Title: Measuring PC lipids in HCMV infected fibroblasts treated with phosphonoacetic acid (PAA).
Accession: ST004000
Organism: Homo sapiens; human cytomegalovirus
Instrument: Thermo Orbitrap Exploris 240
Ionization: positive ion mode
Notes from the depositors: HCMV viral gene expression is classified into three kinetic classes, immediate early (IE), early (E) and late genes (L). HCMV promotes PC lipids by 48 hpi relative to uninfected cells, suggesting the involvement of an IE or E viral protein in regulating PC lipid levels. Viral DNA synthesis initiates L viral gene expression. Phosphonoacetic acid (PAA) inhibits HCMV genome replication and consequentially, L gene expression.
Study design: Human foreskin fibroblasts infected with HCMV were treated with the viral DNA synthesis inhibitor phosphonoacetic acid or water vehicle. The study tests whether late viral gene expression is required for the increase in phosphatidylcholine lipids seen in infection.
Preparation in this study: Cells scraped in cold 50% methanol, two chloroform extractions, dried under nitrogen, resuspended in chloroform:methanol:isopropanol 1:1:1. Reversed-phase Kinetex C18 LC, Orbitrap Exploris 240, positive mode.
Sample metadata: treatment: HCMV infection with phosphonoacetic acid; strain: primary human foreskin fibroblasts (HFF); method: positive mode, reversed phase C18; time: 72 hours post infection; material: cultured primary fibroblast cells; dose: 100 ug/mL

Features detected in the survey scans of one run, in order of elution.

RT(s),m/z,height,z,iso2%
1213,476.373,6.9e4,-,-
1213,462.358,6.4e4,-,-
1214,482.892,7.2e4,-,-
1215,695.721,7.7e4,-,-
1216,626.282,8.9e4,-,-
1217,738.550,8.8e4,-,-
1217,556.442,6.6e4,-,-
1218,312.326,9.2e4,-,-
1218,530.420,8.0e4,-,-
1218,252.207,6.8e4,-,-
1219,815.585,8.8e4,-,-
1219,658.510,8.2e4,-,-
1219,687.201,8.2e4,-,-
1220,510.052,1.0e5,-,-
1220,384.347,7.3e4,-,-
1221,561.434,6.9e4,-,-
1222,699.256,7.4e4,-,-
1223,550.259,1.0e5,-,-
1223,733.451,6.5e4,-,-
1224,778.554,1.3e5,-,-
1226,906.260,8.7e4,-,-
1226,540.447,7.2e4,-,-
1226,610.624,7.0e4,-,-
1226,363.790,6.8e4,-,-
1227,544.137,7.8e4,-,-
1227,238.103,7.4e4,-,-
1228,719.436,9.0e4,-,-
1229,422.326,8.7e4,-,-
1229,262.050,7.4e4,-,-
1229,424.840,6.8e4,-,-
1230,520.399,1.6e5,-,-
1230,251.164,6.6e4,-,-
1230,592.457,6.4e4,-,-
1230,223.181,6.4e4,-,-
1231,210.205,2.7e5,-,-
1231,207.186,7.3e4,-,-
1231,578.441,6.4e4,-,-
1232,306.290,8.8e4,-,-
1232,453.478,8.2e4,-,-
1232,614.483,8.2e4,-,-
